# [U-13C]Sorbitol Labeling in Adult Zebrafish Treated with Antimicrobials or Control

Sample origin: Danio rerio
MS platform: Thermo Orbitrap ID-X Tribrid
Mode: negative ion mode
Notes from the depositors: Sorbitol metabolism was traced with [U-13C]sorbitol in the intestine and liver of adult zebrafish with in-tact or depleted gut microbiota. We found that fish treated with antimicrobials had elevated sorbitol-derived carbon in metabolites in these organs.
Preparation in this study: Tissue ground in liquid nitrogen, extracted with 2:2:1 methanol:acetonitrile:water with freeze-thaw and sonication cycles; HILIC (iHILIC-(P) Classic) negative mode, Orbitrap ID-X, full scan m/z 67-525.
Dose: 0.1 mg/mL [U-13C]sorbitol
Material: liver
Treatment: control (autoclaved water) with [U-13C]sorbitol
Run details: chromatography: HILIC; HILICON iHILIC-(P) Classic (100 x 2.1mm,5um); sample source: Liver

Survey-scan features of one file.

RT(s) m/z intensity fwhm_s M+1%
285 190.037 4.1e3 5 -
285 88.041 3.8e3 8 -
287 206.103 7.5e3 6 -
287 85.030 3.4e3 5 -
287 210.046 3.3e3 4 -
287 129.020 5.4e4 7 -
287 384.153 5.6e3 7 15
288 281.052 1.5e4 12 10
288 171.029 7.4e3 5 12
288 263.041 5.9e3 11 -
288 196.028 5.5e3 10 -
288 89.040 3.4e3 6 -
289 89.051 4.4e3 2 -
289 89.009 3.9e3 4 -
289 135.031 3.4e3 8 -
289 196.030 3.1e3 10 -
290 99.009 3.9e4 5 -
290 228.995 1.1e4 5 -
290 357.106 5.0e3 7 -
290 89.009 4.0e3 6 -
290 268.070 3.2e3 9 -
290 89.052 3.8e3 10 -
290 83.025 3.6e3 8 -
291 87.009 1.2e4 16 -
291 179.056 4.6e3 12 -
292 187.042 1.4e4 13 -
292 165.021 7.2e3 7 -
292 129.020 6.5e3 4 -
292 201.038 5.3e3 10 -
292 267.066 3.9e3 7 -
292 305.013 3.2e3 17 -
293 94.981 5.8e3 8 -
293 99.009 1.6e4 4 -
293 171.027 1.3e4 15 -
293 145.015 4.6e3 2 -
294 187.043 8.1e3 7 -
295 83.025 5.2e3 2 -
296 202.108 2.1e4 10 5
296 262.130 8.9e3 12 15
296 208.987 5.1e3 9 -
296 160.063 4.5e3 5 -
296 218.140 3.8e3 11 -
297 127.004 3.2e4 2 -
297 129.020 1.2e4 5 -
297 142.021 3.3e3 21 -
297 96.970 3.1e3 15 -
298 369.068 3.9e3 8 14
298 158.119 3.2e4 11 -
298 176.094 6.6e3 4 -
298 171.029 4.3e3 5 -
299 99.009 1.2e4 13 -
299 270.104 3.5e3 3 25
299 165.076 5.2e3 5 -
299 120.039 3.1e3 5 -
301 73.030 5.7e4 20 1
301 202.110 5.3e3 3 -
301 177.041 1.0e5 8 3
301 226.997 1.0e5 39 2
301 127.004 5.9e4 4 -
301 236.006 7.5e3 16 -
301 164.076 4.0e3 11 -
302 111.009 3.4e3 10 -
302 160.062 9.1e4 7 3
302 147.045 6.2e3 11 -
302 71.014 3.3e3 4 -
303 127.004 5.7e4 5 -
303 116.036 3.4e3 5 -
305 114.937 4.6e3 12 -
305 134.896 4.1e3 4 -
305 165.075 2.1e4 10 -
305 212.092 5.2e3 10 -
305 226.075 5.1e3 11 -
305 146.026 3.2e3 5 -
306 212.090 9.6e3 11 6
306 217.005 5.8e3 25 -
306 156.992 4.5e3 11 -
306 133.051 4.5e3 11 -
306 187.025 4.5e3 10 -
306 131.084 4.5e3 9 -
306 128.072 3.6e3 15 -
307 125.900 1.4e4 12 -
307 134.865 4.4e3 30 -
307 130.092 6.0e3 13 -
308 119.948 3.3e3 7 -
308 134.866 6.5e3 21 -
309 116.929 3.5e3 11 -
309 156.998 3.1e3 18 -
310 283.078 6.1e3 18 -
310 147.030 4.0e3 8 -
310 101.061 3.4e3 8 -
312 159.030 1.0e4 8 -
312 154.051 8.9e3 7 -
312 255.019 5.5e3 24 -
312 115.040 4.3e3 8 -
312 99.020 3.2e3 11 -
313 157.123 2.4e4 27 -
313 112.999 7.2e3 10 -
313 151.043 4.0e3 26 -
314 216.051 4.4e3 7 -
315 169.017 1.6e4 8 5
315 78.959 3.8e3 6 -
315 143.991 3.1e3 14 -
315 283.080 4.0e3 9 -
315 88.041 3.1e3 5 -
316 99.009 6.0e3 16 -
316 112.052 1.4e4 30 -
317 217.003 2.9e4 11 -
317 207.087 1.3e4 7 -
317 284.015 4.4e3 7 -
317 147.030 3.6e3 7 -
318 121.039 4.5e3 6 -
318 201.025 4.1e3 18 -
318 141.020 9.0e3 22 -
319 123.902 6.4e4 25 -
319 162.982 3.0e4 24 -
319 68.996 2.2e4 4 -
319 132.868 1.2e4 28 -
319 119.947 5.9e3 18 -
319 152.002 9.2e3 6 -
320 120.038 1.9e4 8 -
320 121.031 3.6e3 13 -
321 83.026 4.1e3 5 -
321 114.936 1.5e4 17 -
321 116.035 9.2e3 5 -
322 212.092 3.3e3 13 -
322 256.044 4.5e3 5 -
322 189.078 4.3e3 5 -
322 133.051 3.1e3 7 -
324 127.077 1.0e5 5 3
324 189.077 1.2e4 6 10
324 96.970 4.1e3 2 -
324 145.014 8.1e3 5 -
325 209.969 1.2e4 13 -
325 115.041 3.1e3 5 -
325 191.020 7.2e4 5 3
325 129.020 3.6e4 5 -
325 171.072 5.8e3 4 -
325 171.071 5.5e3 7 -
327 172.071 5.2e3 5 -
327 317.019 2.4e4 7 8
327 248.975 4.2e3 4 -
328 79.957 4.3e4 8 -
328 145.051 1.1e4 6 6
328 125.991 7.8e3 8 -
328 126.996 6.8e3 9 -
328 242.080 3.8e3 7 -
328 250.990 1.3e4 7 -
328 324.953 3.1e3 5 -
329 94.981 8.3e4 7 -
329 272.972 1.3e4 8 -
329 254.982 1.3e4 5 9
329 106.981 4.6e3 5 -
329 174.958 3.8e3 4 -
330 242.078 6.7e3 9 15
330 99.009 4.5e3 8 -
330 125.991 6.8e3 5 -
330 217.005 4.8e3 7 -
331 88.041 3.7e3 9 -
331 226.998 3.2e3 4 -
331 106.981 3.2e3 4 -
332 191.021 3.7e3 4 -
333 121.031 3.3e4 3 -
333 144.030 7.8e3 9 -
333 147.030 6.1e3 15 -
333 150.889 5.1e3 13 -
333 126.019 3.6e3 9 -
334 103.040 4.0e4 6 -
334 141.019 5.4e3 6 -
334 135.030 3.1e3 8 -
335 150.042 7.2e4 7 -
335 121.031 3.9e4 3 -
336 114.936 1.7e4 16 -
336 125.995 4.6e3 2 -
337 187.098 3.5e4 5 3
337 236.006 3.3e3 4 -
338 120.035 6.1e3 16 -
338 76.970 5.4e3 24 -
339 110.025 3.2e3 14 -
339 121.031 4.8e4 7 -
340 162.982 3.0e4 13 -
340 322.114 9.7e3 7 12
340 156.001 7.0e3 30 -
341 102.056 1.1e5 7 2
341 105.017 5.7e3 15 -
341 123.027 4.2e3 20 -
342 125.900 2.5e4 16 -
342 98.025 3.8e3 25 -
342 75.009 2.3e4 11 -
342 150.890 3.2e3 2 -
342 172.958 3.1e3 17 -
343 179.056 3.6e4 9 -
343 169.098 5.2e3 25 -
344 123.902 7.7e4 37 -
344 146.046 4.6e4 7 3
344 151.061 1.1e4 12 -
345 202.120 6.7e4 9 5
345 73.030 5.4e4 19 -
345 112.052 1.6e4 80 -
345 190.043 9.8e3 8 13
345 160.935 3.1e3 16 -
345 115.040 5.0e3 4 -
346 78.959 5.3e3 21 -
347 114.936 2.2e4 10 -
347 164.057 4.6e3 11 -
347 124.040 4.3e3 25 -
347 159.066 3.5e3 25 -
347 125.900 3.5e4 4 -
347 171.041 5.8e3 5 -
347 76.970 3.6e3 5 -
348 96.970 1.8e4 24 -
348 99.009 5.6e3 18 -
348 73.030 5.7e4 8 1
348 187.072 6.7e3 6 -
350 114.936 2.1e4 2 -
350 143.071 3.2e3 46 -
350 119.947 1.1e4 28 -
350 156.998 4.4e3 38 -
350 109.040 3.8e3 26 -
351 148.044 6.8e4 2 -
351 157.123 2.4e4 17 -
351 135.030 3.1e3 16 -
352 114.936 2.0e4 14 -
352 131.035 7.2e3 27 -
352 173.009 6.1e3 11 -
352 180.030 6.0e3 97 15
352 141.067 4.1e3 10 -
353 101.061 8.3e3 30 -
353 106.041 4.0e3 8 -
353 166.054 3.8e3 8 -
353 92.928 3.5e3 14 -
353 174.957 2.2e4 23 -
353 270.101 1.5e4 37 -
353 151.043 5.5e3 30 -
354 226.996 3.1e4 20 6
354 171.102 3.3e3 17 -
354 149.047 3.3e3 5 -
354 215.082 3.1e3 7 -
354 116.928 8.7e3 30 -
354 202.079 6.9e3 95 -
355 134.895 2.8e4 7 -
355 157.123 2.4e4 19 -
355 147.030 1.1e4 15 -
355 143.108 5.7e3 68 -
355 136.892 5.4e3 11 19
356 254.016 5.3e4 27 6
356 228.993 7.7e3 21 -
356 87.004 3.1e3 6 -
356 236.004 7.3e3 58 -
357 87.003 5.3e3 16 -
357 161.045 3.1e3 28 -
358 83.025 1.5e4 40 -
358 99.009 5.6e3 8 -
358 88.004 4.7e3 48 -
359 82.041 4.4e3 3 -
360 179.046 3.8e3 72 -
362 146.082 5.0e4 5 4
363 78.919 9.0e4 5 -
364 112.999 8.7e3 27 -
364 141.019 7.1e3 13 -
364 236.006 3.4e3 4 -
365 99.020 3.2e3 5 -
365 182.049 8.0e3 9 -
366 158.061 5.8e3 14 -
366 171.067 3.8e3 5 -
367 121.031 1.4e4 8 -
368 196.059 4.0e3 11 -
368 101.061 3.6e3 4 -
369 157.037 3.0e4 7 -
369 96.970 3.8e3 4 -
369 196.060 3.4e3 6 -
370 120.038 1.8e4 14 -
370 171.066 6.7e3 15 -
370 88.004 4.1e3 2 -
370 109.041 3.1e3 10 -
372 111.020 5.1e3 42 -
373 89.025 1.0e5 3 -
373 121.031 1.2e4 4 -
373 165.894 5.9e3 30 -
373 124.991 3.2e4 7 -
373 167.851 1.3e4 30 -
374 117.020 3.4e3 5 -
374 101.025 3.3e3 5 -
375 140.919 6.4e3 28 -
375 236.006 4.0e3 4 -
376 128.035 1.8e4 15 4
376 142.917 8.3e3 28 -
376 121.031 1.2e4 5 -
376 198.074 7.3e3 10 -
376 176.817 4.9e3 39 -
376 237.098 3.4e3 9 -
376 222.764 3.4e3 26 -
377 116.935 3.4e3 5 -
378 282.085 3.7e4 9 10
378 169.849 2.1e4 26 -
379 78.920 4.3e3 16 -
379 198.076 4.1e3 13 -
379 78.920 3.4e3 6 -
380 171.847 6.0e3 29 -
380 224.762 3.2e3 17 -
380 270.946 1.2e4 36 -
380 243.011 3.9e3 4 -
382 272.944 1.2e4 21 -
382 163.896 6.0e3 35 -
382 178.815 7.0e3 39 -
383 78.919 9.8e4 9 -
383 141.020 9.6e3 38 -
383 112.988 6.7e3 19 -
383 300.993 4.6e3 10 -
383 302.991 4.3e3 11 -
383 221.072 3.1e3 16 -
385 80.917 9.2e4 3 -
386 144.067 1.8e4 8 6
386 134.028 6.5e3 7 -
386 279.025 3.3e3 17 -
388 284.062 1.8e4 13 10
388 306.044 5.7e3 17 -
388 303.070 4.0e3 16 -
388 149.944 3.4e3 56 -
388 189.041 1.1e5 15 4
388 114.936 2.5e4 33 -
388 129.056 5.8e3 112 -
389 99.009 4.3e3 24 -
390 236.006 4.5e3 12 -
390 147.030 6.1e3 30 -
391 120.038 2.5e4 6 -
391 157.123 2.3e4 53 -
391 115.040 5.6e3 33 -
391 146.046 6.2e3 16 -
391 87.009 4.4e3 4 -
391 99.006 3.2e3 15 -
392 125.900 2.7e4 13 -
392 248.150 5.8e3 10 -
392 115.076 3.4e3 5 -
392 102.056 3.3e3 8 -
393 156.991 1.6e4 59 7
394 142.020 1.9e4 84 -
395 141.020 9.5e3 15 -
396 162.982 3.6e4 85 -
396 121.031 6.9e3 4 -
396 127.015 6.2e3 103 -
396 151.043 4.5e3 30 -
397 121.029 6.7e3 79 -
398 118.993 1.0e4 28 -
398 141.019 9.8e3 6 -
398 82.041 5.0e3 45 -
398 187.072 4.6e3 13 -
399 289.177 3.9e3 10 -
399 68.996 3.3e4 28 -
399 99.009 4.1e3 24 -
400 116.035 4.3e3 17 -
400 121.031 6.9e3 6 -
402 166.031 4.0e3 8 -
402 353.057 3.3e3 10 -
402 125.900 3.2e4 16 -
402 79.957 4.9e3 10 -
403 146.082 1.7e4 10 -
404 138.023 3.7e4 3 -
404 147.030 7.2e3 14 -
404 250.011 6.8e3 15 -
404 79.958 3.3e3 9 -
405 89.025 1.1e5 2 -
405 247.037 6.5e3 10 -
405 331.075 4.9e3 8 14
405 166.033 3.6e3 7 -
405 220.119 3.8e4 9 3
406 201.025 6.1e3 64 -
406 181.071 4.4e3 9 -
406 117.019 1.0e4 41 -
407 138.023 4.5e4 4 -
407 221.060 3.4e3 5 -
408 114.936 2.1e4 13 -
408 221.072 3.2e3 14 -
408 127.001 3.2e3 50 -
409 221.073 4.6e3 8 -
409 250.013 3.6e3 5 -
409 105.019 3.9e3 10 -
409 156.998 3.2e3 10 -
411 89.025 1.0e5 7 1
411 120.039 1.4e4 5 -
411 284.062 1.3e4 6 11
411 253.092 5.1e3 7 -
411 121.032 4.5e3 2 -
411 105.019 4.0e3 7 -
412 182.989 9.9e4 8 -
412 123.902 9.1e4 4 -
412 147.946 8.2e3 48 -
412 303.070 4.7e3 10 -
413 306.044 5.3e3 8 13
413 193.071 5.1e3 9 -
413 147.030 3.5e3 4 -
413 169.850 3.1e3 8 -
413 73.029 2.9e4 3 -
413 143.991 3.1e3 12 -
414 114.936 2.1e4 5 -
414 256.067 1.0e4 8 -
414 76.970 3.6e3 29 -
414 125.900 3.5e4 2 3
414 78.919 1.8e4 11 -
414 229.048 5.6e3 8 -
414 102.056 3.1e3 2 -
